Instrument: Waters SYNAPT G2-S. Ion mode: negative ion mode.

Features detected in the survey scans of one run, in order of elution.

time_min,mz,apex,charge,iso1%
7.39,445.278,1.7e3,-,-
7.39,433.240,1.6e3,-,-
7.39,459.257,1.5e3,-,-
7.39,439.156,1.3e3,-,-
7.39,246.062,1.1e3,-,-
7.39,371.242,9.9e2,-,-
7.39,355.211,7.1e2,-,-
7.39,357.227,4.6e2,-,-
7.39,517.333,3.2e2,-,-
7.47,467.224,1.8e3,1,22
7.47,479.262,1.4e3,-,-
7.47,345.190,9.7e2,-,-
7.47,197.154,7.3e2,-,-
7.47,307.154,5.6e2,-,-
7.47,505.333,5.2e2,-,-
7.47,281.175,4.9e2,-,-
7.47,537.266,4.4e2,-,-
7.47,397.258,4.2e2,-,-
7.47,335.147,2.5e2,-,-
7.53,509.196,1.8e3,-,-
7.53,459.291,7.8e2,-,-
7.53,269.175,6.0e2,-,-
7.53,359.206,5.8e2,-,-
7.53,317.098,5.5e2,-,-
7.53,449.131,4.9e2,-,-
7.53,379.210,4.1e2,-,-
7.61,471.294,1.3e3,-,-
7.61,383.205,9.9e2,-,-
7.61,381.191,7.7e2,-,-
7.61,371.206,6.8e2,-,-
7.61,485.239,5.8e2,-,-
7.61,495.295,5.6e2,-,-
7.61,242.944,4.0e2,-,-
7.61,399.272,2.6e2,-,-
7.66,351.162,1.8e3,1,22
7.66,381.227,1.7e3,-,-
7.66,277.142,9.4e2,-,-
7.66,459.295,8.4e2,-,-
7.66,593.368,7.1e2,-,-
7.66,513.303,6.9e2,-,-
7.66,425.252,6.5e2,-,-
7.66,485.311,5.3e2,-,-
7.66,246.577,4.9e2,-,-
7.66,446.282,4.3e2,-,-
7.66,423.275,2.9e2,-,-
7.66,539.097,2.8e2,-,-
7.66,439.268,2.5e2,-,-
7.72,473.272,1.6e3,1,35
7.72,397.185,1.4e3,-,-
7.72,393.191,8.7e2,-,-
7.72,211.170,4.2e2,-,-
7.72,484.296,3.8e2,-,-
7.72,351.182,3.7e2,-,-
7.80,267.123,1.2e3,-,-
7.80,591.351,9.8e2,-,-
7.80,393.171,9.5e2,-,-
7.80,471.111,7.9e2,-,-
7.80,409.185,5.7e2,-,-
7.80,223.171,5.2e2,-,-
7.80,361.164,4.3e2,-,-
7.80,183.013,3.7e2,-,-
7.80,134.061,3.6e2,-,-
7.80,517.302,2.5e2,-,-
7.86,239.084,9.8e2,-,-
7.86,258.055,7.4e2,-,-
7.86,409.223,4.3e2,-,-
7.86,387.200,4.1e2,-,-
7.94,465.208,1.6e3,-,-
7.94,385.222,9.7e2,-,-
7.94,399.237,7.7e2,-,-
7.94,473.309,5.1e2,-,-
7.99,485.275,1.1e3,-,-
7.99,425.290,3.4e2,-,-
7.99,487.325,2.0e2,-,-
7.99,499.325,1.7e2,-,-
8.07,279.613,1.3e3,2,30
8.07,423.237,4.5e2,-,-
8.13,411.238,1.2e3,1,26
8.13,529.302,6.3e2,-,-
8.13,289.617,4.7e2,-,-
8.13,213.015,3.1e2,-,-
8.19,295.137,3.2e2,-,-
8.27,315.252,1.5e3,-,-
8.27,387.239,4.0e2,-,-
8.27,311.222,2.9e2,-,-
8.27,239.080,2.6e2,-,-
8.27,573.329,2.3e2,-,-
8.32,150.915,4.5e2,-,-
8.32,413.252,2.4e2,-,-
8.32,191.919,2.1e2,-,-
8.32,225.570,2.1e2,-,-
8.40,251.130,6.9e2,-,-
8.40,280.114,2.8e2,-,-
8.40,246.580,1.5e2,-,-
8.46,339.197,1.6e3,-,-
8.46,239.586,2.4e2,-,-
8.46,335.224,2.3e2,-,-
8.46,154.947,2.1e2,-,-
8.46,437.250,2.0e2,-,-
8.46,235.907,1.7e2,-,-
8.54,233.154,1.1e3,-,-
8.54,349.203,3.5e2,-,-
8.54,312.171,2.7e2,-,-
8.54,267.143,2.1e2,-,-
8.54,250.841,1.7e2,-,-
8.60,309.173,7.5e2,-,-
8.66,246.076,5.0e2,-,-
8.66,157.931,3.1e2,-,-
8.73,231.931,3.8e2,-,-
8.79,315.253,1.5e3,-,-
8.79,260.916,4.6e2,-,-
8.79,279.163,4.3e2,-,-
8.79,257.855,2.0e2,-,-
8.87,187.941,5.0e2,-,-
8.87,489.277,4.0e2,1,44
8.87,371.242,3.7e2,-,-
8.87,309.154,2.3e2,-,-
8.93,311.168,1.0e3,-,-
8.93,411.241,4.1e2,-,-
8.93,283.109,3.8e2,-,-
8.93,285.243,2.8e2,-,-
9.01,473.281,1.5e3,1,47
9.01,271.228,9.7e2,-,-
9.01,250.840,2.8e2,-,-
9.01,243.196,1.9e2,-,-
9.01,184.877,1.3e2,-,-
9.06,328.903,8.4e2,-,-
9.12,396.889,6.1e2,-,-
9.12,264.159,4.1e2,-,-
9.12,283.227,3.9e2,-,-
9.12,174.864,3.3e2,-,-
9.12,255.195,3.1e2,-,-
9.12,412.862,2.8e2,-,-
9.20,367.245,5.7e2,-,-
9.20,192.928,5.5e2,-,-
9.20,558.789,1.7e2,-,-
9.26,407.186,6.8e2,-,-
9.26,358.844,4.7e2,-,-
9.26,146.923,3.5e2,-,-
9.34,297.242,1.3e3,-,-
9.34,269.212,3.8e2,-,-
9.34,262.910,2.3e2,-,-
9.40,194.905,1.3e3,-,-
9.40,258.915,6.8e2,-,-
9.40,294.829,6.2e2,1,25
9.40,426.830,5.9e2,-,-
9.40,285.243,5.1e2,-,-
9.40,316.872,3.4e2,-,-
9.40,176.894,2.8e2,-,-
9.40,284.804,2.1e2,-,-
9.40,368.796,1.8e2,-,-
9.40,303.200,1.7e2,-,-
9.48,410.860,9.4e2,-,-
9.48,394.889,7.7e2,-,-
9.48,146.939,7.3e2,-,-
9.48,195.905,4.3e2,-,-
9.48,405.064,3.5e2,-,-
9.48,332.845,3.4e2,-,-
9.48,311.257,3.3e2,-,-
9.48,181.991,3.3e2,-,-
9.48,682.808,3.1e2,-,-
9.48,398.885,2.9e2,-,-
9.48,330.898,2.8e2,-,-
9.48,353.199,2.7e2,-,-
9.48,784.737,2.5e2,-,-
9.48,820.703,2.5e2,-,-
9.48,197.068,2.5e2,-,-
9.48,386.859,2.3e2,-,-
9.48,716.751,2.1e2,-,-
9.48,614.823,2.1e2,-,-
9.53,190.928,1.4e3,-,-
9.53,216.854,1.3e3,-,-
9.53,326.902,1.0e3,-,-
9.53,333.134,9.2e2,-,-
9.53,114.934,8.7e2,-,-
9.53,199.851,6.8e2,-,-
9.53,102.949,6.2e2,-,-
9.53,782.730,3.4e2,-,-
9.53,430.804,3.3e2,-,-
9.53,177.902,3.1e2,-,-
9.53,295.158,2.9e2,-,-
9.53,400.832,2.9e2,-,-
9.53,316.778,2.9e2,-,-
9.53,378.753,1.8e2,-,-
9.59,299.258,1.7e3,-,-
9.59,358.845,8.6e2,-,-
9.59,578.782,5.0e2,-,-
9.59,191.056,4.5e2,-,-
9.59,395.239,4.4e2,-,-
9.59,300.811,3.1e2,-,-
9.59,698.781,2.8e2,-,-
9.59,477.195,2.5e2,-,-
9.59,832.652,2.3e2,-,-
9.59,788.681,2.1e2,-,-
9.59,299.919,1.6e2,-,-
9.67,118.927,6.6e2,-,-
9.67,494.819,6.4e2,-,-
9.67,256.845,5.8e2,-,-
9.67,327.126,5.1e2,-,-
9.67,187.007,5.1e2,-,-
9.67,102.933,4.8e2,-,-
9.67,630.798,3.9e2,-,-
9.67,213.037,3.9e2,-,-
9.67,714.755,3.9e2,-,-
9.67,730.721,3.8e2,-,-
9.67,272.882,3.6e2,-,-
9.67,184.916,3.1e2,-,-
9.67,101.942,2.4e2,-,-
9.67,764.756,2.4e2,-,-
9.67,284.841,2.4e2,-,-
9.67,662.828,2.3e2,-,-
9.67,180.900,2.3e2,-,-
9.67,462.875,2.1e2,-,-
9.67,384.859,1.8e2,-,-
9.73,431.191,1.8e3,1,32
9.73,238.835,1.8e3,-,-
9.73,342.872,1.3e3,-,-
9.73,377.272,1.1e3,-,-
9.73,348.885,6.1e2,-,-
9.73,183.013,5.2e2,-,-
9.73,672.853,5.2e2,-,-
9.73,100.926,5.1e2,-,-
9.73,678.801,5.0e2,-,-
9.73,478.847,4.8e2,-,-
9.73,365.139,3.8e2,-,-
9.73,442.893,3.7e2,-,-
9.73,228.903,3.3e2,-,-
9.81,274.884,1.6e3,-,-
9.81,306.822,1.1e3,1,32
9.81,568.824,6.9e2,-,-
9.81,165.041,5.8e2,-,-
9.81,374.810,5.2e2,-,-
9.81,562.806,5.0e2,-,-
9.81,328.901,4.7e2,-,-
9.81,104.954,4.6e2,-,-
9.81,814.691,4.6e2,-,-
9.81,798.711,4.0e2,-,-
9.81,264.966,3.8e2,-,-
9.81,510.880,3.5e2,-,-
9.81,830.661,3.3e2,-,-
9.81,662.739,3.2e2,-,-
9.81,630.792,2.7e2,-,-
9.81,704.721,2.3e2,-,-
9.87,206.898,9.9e2,-,-
9.87,101.934,9.9e2,-,-
9.87,239.836,6.3e2,-,-
9.87,646.768,4.1e2,-,-
9.87,374.817,4.0e2,-,-
9.87,668.771,3.8e2,-,-
9.87,179.055,3.2e2,-,-
9.87,223.840,2.9e2,-,-
9.87,275.884,2.6e2,-,-
9.87,416.804,2.4e2,-,-
9.87,196.023,2.4e2,-,-
9.87,766.763,2.4e2,-,-
9.87,774.788,2.2e2,-,-
9.87,181.071,2.1e2,-,-
9.95,222.841,9.3e2,-,-
9.95,798.718,5.0e2,-,-
9.95,526.764,4.4e2,-,-
9.95,238.815,4.2e2,-,-
9.95,594.754,3.5e2,-,-
9.95,746.701,3.2e2,-,-
9.95,730.815,3.0e2,-,-
9.95,546.833,2.8e2,-,-
9.95,545.275,2.5e2,-,-
9.95,367.243,2.4e2,-,-
9.95,802.643,2.1e2,-,-
9.95,304.831,2.0e2,-,-
9.95,343.872,1.9e2,-,-
9.95,379.269,1.4e2,-,-
10.00,290.858,6.0e2,-,-
10.00,510.791,5.3e2,-,-
10.00,788.749,5.0e2,-,-
10.00,442.805,4.8e2,-,-
10.00,584.795,4.6e2,-,-
10.00,264.856,4.2e2,-,-
10.00,610.721,2.9e2,-,-
10.00,752.718,2.6e2,-,-
10.00,484.792,2.2e2,-,-
10.00,434.190,1.9e2,-,-
10.06,426.833,7.3e2,-,-
10.06,280.899,6.4e2,-,-
10.06,322.795,4.9e2,-,-
10.06,154.947,3.0e2,-,-
10.06,334.920,2.5e2,-,-
10.06,458.782,2.3e2,-,-
10.06,714.759,2.3e2,-,-
10.06,145.931,2.1e2,-,-
10.06,706.798,2.0e2,-,-
10.06,280.830,1.9e2,-,-
10.14,254.809,3.3e2,-,-
10.20,198.864,4.5e2,-,-
10.20,772.779,4.4e2,-,-
10.20,233.971,3.0e2,-,-
10.20,271.064,2.5e2,-,-
10.20,392.880,2.1e2,-,-
10.20,448.822,1.9e2,-,-
10.20,213.911,1.5e2,-,-
10.28,128.928,8.8e2,-,-
10.28,201.859,7.4e2,-,-
10.28,736.743,6.5e2,-,-
10.28,348.895,6.0e2,-,-
10.28,628.783,3.6e2,-,-
10.28,622.840,3.6e2,-,-
10.28,642.759,2.6e2,-,-
10.28,132.900,2.3e2,-,-
10.34,312.835,7.3e2,1,33
10.34,840.775,6.4e2,-,-
10.34,192.928,2.4e2,-,-
10.41,212.910,7.8e2,-,-
10.41,328.808,5.5e2,-,-
10.41,142.928,4.2e2,-,-
10.41,594.746,3.5e2,-,-
10.41,432.843,3.3e2,-,-
10.41,202.859,3.0e2,-,-
10.41,390.782,3.0e2,-,-
10.41,184.863,2.9e2,-,-
10.41,690.826,2.8e2,-,-
10.41,442.890,2.8e2,-,-
10.41,621.846,2.7e2,-,-
10.41,728.713,2.0e2,-,-
10.41,605.871,2.0e2,-,-
10.41,664.823,1.8e2,-,-
10.41,225.955,1.5e2,-,-
10.47,145.924,7.9e2,-,-
10.47,710.751,3.7e2,-,-
10.47,376.903,2.2e2,-,-
10.47,184.865,2.1e2,-,-
10.47,528.850,2.0e2,-,-
10.47,788.686,1.6e2,-,-
10.47,537.882,1.5e2,-,-
10.53,730.729,3.5e2,-,-
10.53,846.726,3.1e2,-,-
10.53,696.773,3.0e2,-,-
10.53,460.864,2.9e2,-,-
10.53,838.687,2.6e2,-,-
10.53,181.991,2.6e2,-,-
10.53,637.816,2.5e2,-,-
10.53,401.912,2.3e2,-,-
10.53,714.747,2.2e2,-,-
10.53,600.766,2.1e2,-,-
10.61,678.802,4.6e2,-,-
10.61,780.734,3.6e2,-,-
10.61,814.680,3.1e2,-,-
10.61,490.808,2.8e2,-,-
10.61,848.721,2.8e2,-,-
10.61,476.835,2.6e2,-,-
10.61,602.779,1.9e2,-,-
10.61,772.711,1.3e2,-,-
10.67,238.931,1.4e3,-,-
10.67,722.771,4.8e2,-,-
10.67,141.924,4.1e2,-,-
10.67,748.785,2.0e2,-,-
10.67,596.835,1.7e2,-,-
10.75,804.741,3.4e2,-,-
10.75,244.975,2.8e2,-,-
10.75,129.929,1.9e2,-,-
10.75,444.887,1.8e2,-,-
10.75,128.036,1.7e2,-,-
10.75,738.742,1.6e2,-,-
10.80,296.872,3.6e2,-,-
10.80,338.863,3.1e2,-,-
10.80,840.702,2.0e2,-,-
10.80,228.901,1.9e2,-,-
10.88,237.946,3.9e2,-,-
10.88,365.136,3.2e2,-,-
10.88,176.896,2.1e2,-,-
10.88,353.197,2.1e2,-,-
10.88,265.936,1.6e2,-,-
10.94,348.885,6.6e2,-,-
10.94,594.839,4.2e2,-,-
10.94,341.003,1.8e2,-,-
10.94,606.869,1.4e2,-,-
11.00,401.912,2.7e2,-,-
11.00,848.709,2.5e2,-,-
11.00,258.914,2.2e2,-,-
11.00,449.311,2.2e2,-,-
11.07,668.751,3.9e2,-,-
11.07,172.941,2.6e2,-,-
11.07,337.205,1.5e2,-,-
11.13,396.890,2.5e2,-,-
11.13,134.061,2.4e2,-,-
11.13,244.976,2.1e2,-,-
11.13,742.694,1.9e2,-,-
11.13,600.759,1.1e2,-,-
11.21,728.717,3.4e2,-,-
11.21,806.734,3.0e2,-,-
11.21,726.713,2.8e2,-,-
11.21,841.773,2.3e2,-,-
11.27,432.848,7.2e2,-,-
11.27,764.757,3.3e2,-,-
11.27,560.797,3.1e2,-,-
11.27,228.884,3.0e2,-,-
11.27,518.813,2.9e2,-,-
11.27,492.814,2.1e2,-,-
11.27,684.725,1.7e2,-,-
11.27,808.733,1.6e2,-,-
11.35,470.895,3.4e2,-,-
11.35,128.035,2.7e2,-,-
